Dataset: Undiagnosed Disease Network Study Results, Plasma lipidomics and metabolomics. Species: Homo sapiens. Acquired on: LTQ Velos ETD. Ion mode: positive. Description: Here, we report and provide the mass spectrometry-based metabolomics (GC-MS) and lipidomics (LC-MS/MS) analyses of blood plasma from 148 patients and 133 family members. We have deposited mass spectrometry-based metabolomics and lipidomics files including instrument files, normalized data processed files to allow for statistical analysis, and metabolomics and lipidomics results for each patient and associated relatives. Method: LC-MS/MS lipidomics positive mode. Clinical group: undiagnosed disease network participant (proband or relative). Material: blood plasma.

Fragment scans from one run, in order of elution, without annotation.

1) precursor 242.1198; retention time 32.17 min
# strong (>10%)
98.0708,169.1395,181.9282,183.0551,196.1559,199.9591,224.1438,225.2051
# weak (<10%)
106.0717,121.0913,123.0769,123.9492,125.1152,138.0602,140.0722,142.0308,154.1203,155.0883,168.0980,172.0536,179.0714,184.1760,198.0854,198.8958,205.0016,206.2413,207.0792,208.1441

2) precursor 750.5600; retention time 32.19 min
# strong (>10%)
434.2080,447.4103,457.3064,479.3353,549.5380,560.5291,561.3290,578.5646,602.7542,614.2443,615.0242,618.0772,620.4537,631.5779,636.5660,663.4951,665.2340,675.1461,687.5527,690.2515,691.3402,692.4865,693.2146,714.3859,715.5771,731.5185,732.5975,733.5121

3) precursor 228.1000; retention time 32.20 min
# strong (>10%)
97.0323,137.0775,168.0331,169.0631,170.0615,182.0705,186.0601,186.9819,192.0920,193.1811,200.0961,210.0912,211.1586
# weak (<10%)
81.0408,83.0814,98.0184,109.0283,114.0637,115.0605,133.9584,139.9411,155.1823,165.9991,175.0824,185.0662,199.0314,204.8021,209.1051

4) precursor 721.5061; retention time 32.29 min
# strong (>10%)
110.1063,123.0413,137.0571,181.0842,195.0984,197.0787,211.0938,237.1101,239.1256,251.1251,253.1407,255.1235,311.1442,312.9194,329.1710,357.1473,371.1614,372.1661,385.1819,395.8095,469.1931,580.7208,595.3412,605.3748

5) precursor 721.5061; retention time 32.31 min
# strong (>10%)
371.1226,372.9930,385.0971,387.0732,445.3719,477.2729,517.2590,545.3068,547.3169,561.2269,584.8625,591.1347,595.2123,597.3962,631.6265,633.4052,636.2842,645.2775,647.2242,661.4615,663.4412,675.1954,685.5060,687.4042,691.2617,702.6846,703.5908,704.5692

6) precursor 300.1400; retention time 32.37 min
# strong (>10%)
98.0652,114.0853,136.9669,138.0611,190.0050,211.1237,218.0797,245.1233,256.2780,258.2535,264.2191,282.2269,283.2249
# weak (<10%)
124.1047,140.0042,141.9938,162.1138,222.1467,227.1472,240.0407,265.2180

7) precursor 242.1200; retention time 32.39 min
# strong (>10%)
169.0235,181.9816,183.1897,184.1168,196.1284,198.1910,199.9041,224.1003,225.2085
# weak (<10%)
81.0535,98.0519,101.1358,105.0726,111.1414,122.9685,138.0092,142.0029,150.1256,156.1839,164.1510,166.9958,168.0715,169.9435,178.0915,195.1877,197.1301,205.1426,206.1061

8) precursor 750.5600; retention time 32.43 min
# strong (>10%)
414.1015,614.7523,663.5500,664.9896,676.2100,690.4471,691.3972,692.4171,693.3171,715.4299,731.6624,732.6458,733.5330,750.5588
# weak (<10%)
396.2363,490.2288,504.3162,553.3843,613.2990,617.3254,618.5501,620.4016,626.4536,635.2040,662.3898,704.5397,716.3702,723.7210

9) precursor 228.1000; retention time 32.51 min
# strong (>10%)
114.0133,116.1582,129.0904,138.8383,139.9662,168.0179,170.0403,182.1601,186.0894,186.8930,188.0454,192.0971,193.1492,210.1094,211.0841
# weak (<10%)
100.0603,109.0277,124.0328,145.1108,150.9969,154.1678,155.1114,155.9202,169.0350,171.9722,175.1414,200.1051,224.1163

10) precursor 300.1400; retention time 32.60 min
# strong (>10%)
101.0926,114.0671,166.0741,195.1849,214.8371,218.1547,236.9384,240.1421,245.1574,252.0962,259.0175,282.2592,283.2652
# weak (<10%)
100.1241,111.9175,124.0570,143.0879,238.1314,240.9427,254.0007,265.2447

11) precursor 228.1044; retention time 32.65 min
# strong (>10%)
112.1466,151.1265,167.9342,170.1121,182.1690,187.2361,188.0621,192.1920,200.1476,210.0628,211.1920
# weak (<10%)
97.1306,99.0872,113.0592,116.0950,125.9498,128.0510,133.9614,141.8414,144.0038,149.0942,152.1622,153.8773,156.0535,184.1022,193.0106,194.2262,212.8379

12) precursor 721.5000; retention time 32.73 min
# strong (>10%)
118.8769,123.0415,137.0575,151.8855,152.9722,164.0362,181.0831,195.0992,197.0777,211.0938,216.9525,236.0795,237.1101,255.1203,357.1480,371.1631,372.1666,383.1998,511.0032,538.9484,595.3365,605.3703,661.4327

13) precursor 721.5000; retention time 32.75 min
# strong (>10%)
293.1250,311.2469,371.2092,373.1143,417.2541,477.3546,517.3732,531.2762,575.1863,585.1666,586.1628,591.2974,595.3441,604.9536,617.3721,633.5218,636.1904,647.3961,661.3482,663.3486,664.2895,675.3345,685.8893,694.5571,702.8246,703.4993,704.4225
# weak (<10%)
381.2526

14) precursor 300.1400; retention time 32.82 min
# strong (>10%)
99.1083,114.1170,123.1514,123.9393,127.1024,153.0119,168.1645,170.0836,173.1067,173.9849,184.1889,240.0430,258.1559,265.1684,283.1996
# weak (<10%)
82.9521,129.9702,141.1618,220.1170,282.0243

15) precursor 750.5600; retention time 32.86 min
# strong (>10%)
411.2623,414.2709,415.3386,501.8521,519.4059,579.3770,607.4423,613.6865,615.1819,620.2497,626.5335,661.3085,663.1776,665.4993,679.4533,687.2097,689.3696,690.5322,691.3870,692.4709,693.3413,706.3080,707.7769,714.3162,715.3458,731.8531,732.6542,733.5164

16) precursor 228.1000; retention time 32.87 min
# strong (>10%)
168.1681,169.2034,170.1832,182.2327,186.9537,192.1980,193.2425,210.0513,211.0640
# weak (<10%)
111.9559,125.0123,126.9383,128.1287,130.0918,138.9611,150.1218,151.0967,152.1190,153.1038,154.0522,165.1217,167.2029,184.1512,187.9980,205.1707,212.0175,213.0770,224.2328

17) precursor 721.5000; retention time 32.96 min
# strong (>10%)
104.8979,104.9628,107.9672,123.0416,143.1134,161.1353,181.0836,195.0996,197.0788,211.0964,223.8952,241.8117,255.1185,269.1333,271.1138,322.7224,325.1600,329.1574,330.9817,357.1457,371.1607,372.1642,385.1808,387.1432,539.5284,595.3321,682.0229

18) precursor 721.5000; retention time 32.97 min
# strong (>10%)
255.1497,387.1901,443.3478,489.3624,491.2023,515.2231,531.2261,533.3209,547.3311,573.4166,585.0869,591.3143,595.2393,597.5142,601.3965,605.1090,636.2657,643.4984,647.4055,661.2717,662.4869,663.2763,675.5809,684.9804,687.4910,702.5965,703.5337,704.6447

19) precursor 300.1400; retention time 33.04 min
# strong (>10%)
128.8587,164.8694,212.0202,240.0868,241.8012,245.2567,282.1844,283.3430
# weak (<10%)
105.9587,114.1083,123.1125,151.9845,173.1877,182.1059,185.9424,200.0165,246.0865,255.2668

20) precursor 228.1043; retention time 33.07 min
# strong (>10%)
114.1318,168.0747,169.1596,170.0500,182.1187,186.2286,187.0352,192.1480,193.1715,210.1255,211.2325
# weak (<10%)
100.0952,109.1297,111.0600,112.1135,123.0184,125.0932,140.1626,152.0506,153.1452,166.1219,166.9758,171.0359,180.0159,183.0631,184.0107,200.1083,224.1948

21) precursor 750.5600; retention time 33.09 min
# strong (>10%)
430.0015,614.2089,635.9997,663.5125,665.3298,676.5568,690.2928,691.3081,692.2194,693.2372,731.4919,732.5712,733.5426,750.5685
# weak (<10%)
186.0407,402.2825,418.1168,478.3635,479.3614,502.3790,518.3867,606.3130,609.3474,615.0068,620.3133,634.2106,672.3599,741.5051

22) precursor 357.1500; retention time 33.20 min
# strong (>10%)
123.0205,133.0025,137.0306,181.0162,183.0262,193.0656,197.1200,209.0955,225.0085,237.2511,251.2225,265.1215,267.0866,269.1520,271.1816,283.1018,297.2068,311.2104,321.2169,339.1627,340.1687
# weak (<10%)
223.1768,241.1341,253.2016,279.0052,298.1547,313.2060,325.2818

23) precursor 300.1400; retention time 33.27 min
# strong (>10%)
99.0981,113.9702,138.9703,167.9462,191.0643,265.2630,282.2374,283.1811
# weak (<10%)
116.1460,123.1504,140.0172,152.0509,163.0840,177.0052,196.0312,200.1335,219.1772,226.0858,237.1821,255.0360,258.9907,281.2432

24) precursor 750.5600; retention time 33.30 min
# strong (>10%)
416.0615,444.3856,490.5599,576.5452,607.3774,613.9863,614.8005,663.4833,664.4445,665.2581,676.4702,689.5790,690.4020,691.4037,692.3856,693.4376,714.2101,715.5103,732.4702,733.5571
# weak (<10%)
379.0670,497.0557,546.3874,618.3127,636.9616,637.8679,704.2941,706.5242

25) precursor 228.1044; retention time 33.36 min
# strong (>10%)
126.1262,139.9651,141.8218,168.1425,170.0232,175.0110,182.1095,183.0345,186.0877,186.9573,192.0699,193.1138,210.0421,210.9926
# weak (<10%)
95.1268,96.0923,110.9603,112.0212,114.1117,124.1566,125.0001,133.0766,143.0521,146.1429,152.1059,164.1808,181.0019,199.2495

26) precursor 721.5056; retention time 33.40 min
# strong (>10%)
93.0638,123.0415,137.0570,181.0831,190.1807,195.1025,197.0780,211.0920,227.2261,255.1213,271.1139,295.1504,343.1326,354.2568,357.1469,371.1620,372.1669,373.1308,373.1623,385.1786,386.1781,416.8239,469.1902,514.1671,588.5316,613.4546

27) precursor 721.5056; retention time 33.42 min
# strong (>10%)
585.2365,591.1694,636.7211,660.8956,661.5501,663.5175,685.5056,703.6430,721.4949
# weak (<10%)
385.2368,387.2774,397.3411,491.2909,507.2369,531.4995,533.4240,573.5385,586.0996,589.4858,595.3518,632.8230,633.6292,635.8203,647.4726,664.3779,675.4680,702.7342,704.3903

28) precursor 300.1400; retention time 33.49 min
# strong (>10%)
148.0538,170.9981,186.1056,208.1093,241.1913,242.0570,243.2275,245.1371,254.1687,255.2612,257.1769,258.1732,264.1689,265.3107,266.2592,268.2462,282.3237,283.1719
# weak (<10%)
101.0234,106.0321,111.0731,128.0417,164.8511,175.8115,201.0185,210.9644,212.0806,256.2744

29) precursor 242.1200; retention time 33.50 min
# strong (>10%)
98.1353,169.1000,182.1291,183.0569,196.1883,200.1480,224.0374,225.1443
# weak (<10%)
100.0838,106.1032,107.0379,123.9614,127.1472,128.1345,133.1544,134.9167,137.9680,141.1764,154.1989,154.9987,166.1532,168.1772,170.1754,179.1669,184.0895,206.0561,207.2250,214.2227

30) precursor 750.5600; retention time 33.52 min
# strong (>10%)
361.3494,371.2722,383.0904,430.2569,458.1872,544.2261,588.5267,614.2051,615.1514,633.8784,653.2659,662.2672,663.4028,665.4683,672.1113,676.4058,690.4140,691.3297,692.3392,693.2121,704.3453,706.4580,707.6710,714.5504,715.5264,731.6978,732.5354,733.5729

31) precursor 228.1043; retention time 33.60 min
# strong (>10%)
168.1799,169.1835,170.1221,182.1389,186.2099,187.0859,192.0174,193.0634,210.2392,211.2150
# weak (<10%)
84.0518,88.1045,100.0818,110.1120,112.0893,116.0863,132.9546,134.1053,140.1044,152.1049,153.9761,165.1630,181.0854,184.0813,184.9124,187.9534,196.2423,200.2326

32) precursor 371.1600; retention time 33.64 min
# strong (>10%)
123.0479,128.9837,147.1157,158.9866,194.9509,209.0725,211.0383,223.2146,229.2119,233.9876,239.1980,241.2193,244.2847,255.1667,259.1673,260.2941,268.2871,283.2081,288.8275,297.2565,311.1286,312.0739,313.1193,327.1768,335.2699,352.3175,353.2806,355.0663

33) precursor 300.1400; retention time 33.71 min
# strong (>10%)
114.0983,139.0729,156.0536,179.0975,181.1030,185.0935,208.1032,212.0334,218.1107,225.2740,240.1725,245.2521,255.2288,257.3001,282.2484,283.1648
# weak (<10%)
82.8912,97.0337,98.0857,112.1117,126.0149,127.0700,137.0834,147.1191,242.2307,254.0418,258.7908

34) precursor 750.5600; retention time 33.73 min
# strong (>10%)
96.9999,273.0597,349.7462,352.1920,357.1495,357.9637,371.1630,429.3575,466.5502,692.3042,700.3309

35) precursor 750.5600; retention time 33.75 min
# strong (>10%)
378.3079,504.2633,561.0151,578.4108,614.2411,615.1114,618.4097,620.3743,626.5184,630.5376,632.4617,636.1697,652.7242,663.3156,664.3693,665.2802,672.4942,676.3431,689.5498,690.5215,691.5253,692.2786,693.1649,713.9146,715.4647,731.6008,732.5322,733.4974

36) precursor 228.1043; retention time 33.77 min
# strong (>10%)
114.0716,122.9477,153.0398,168.0520,169.0727,170.1167,175.1945,186.1177,187.0407,192.1373,193.0901,210.1994,211.1460
# weak (<10%)
102.0663,111.1270,125.9791,133.0877,133.9099,139.0954,140.1500,142.0568,150.1210,152.1070,165.1137,170.8398,191.2347,196.7670,212.2656

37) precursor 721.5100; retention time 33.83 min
# strong (>10%)
123.0413,137.0565,156.9648,179.1050,181.0839,184.0726,195.0995,197.0791,211.0934,253.1071,255.1180,257.0822,357.1468,357.2527,357.2767,371.1638,372.1656,385.1788,440.4846,499.5761,531.6870,595.3358,661.4450

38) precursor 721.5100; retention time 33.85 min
# strong (>10%)
591.2874,595.3576,636.2179,647.3911,661.3431,663.3449,702.9043,703.6105,721.5012
# weak (<10%)
371.1058,387.2003,443.1970,461.2274,475.2470,477.2632,499.4356,531.3432,584.7126,585.5182,597.5795,605.3770,607.2467,633.4730,662.3472,684.9390,685.9694,689.5554,704.5273

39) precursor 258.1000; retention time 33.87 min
# strong (>10%)
185.0883,198.1184,240.1588,241.1332,241.8741
# weak (<10%)
128.0503,169.9430,181.1660,199.1873,199.9917,210.2690,211.9439,213.1151,216.0863,222.1365,225.2727,230.1335

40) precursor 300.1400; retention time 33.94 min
# strong (>10%)
81.0338,94.1250,99.0005,102.1335,114.0865,182.0972,183.0423,195.1673,204.1482,209.2271,235.9876,240.0104,244.9656,282.3321,283.1925,284.0219
# weak (<10%)
185.1099,213.1986,226.1104,240.8319,244.0420,280.7648

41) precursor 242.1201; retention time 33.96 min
# strong (>10%)
98.0865,182.1290,184.0744,196.1988,199.2306,200.1701,224.0490,225.1989
# weak (<10%)
74.0304,106.8446,109.1193,115.0278,137.0155,140.1235,142.0482,143.0066,155.1604,186.2143,194.0506,195.1668,197.2034,200.9218,205.9274,212.1264,226.8909

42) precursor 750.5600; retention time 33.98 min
# strong (>10%)
579.5644,614.1635,663.5728,665.1306,688.4260,690.5052,692.3204,714.2682,715.2941,732.3943,733.5101,750.5559
# weak (<10%)
255.0490,448.0579,479.0737,501.5404,546.2870,549.5370,563.2746,606.3334,607.5038,626.4635,662.4426,674.6066,691.4042,693.2678,704.4949,721.2665
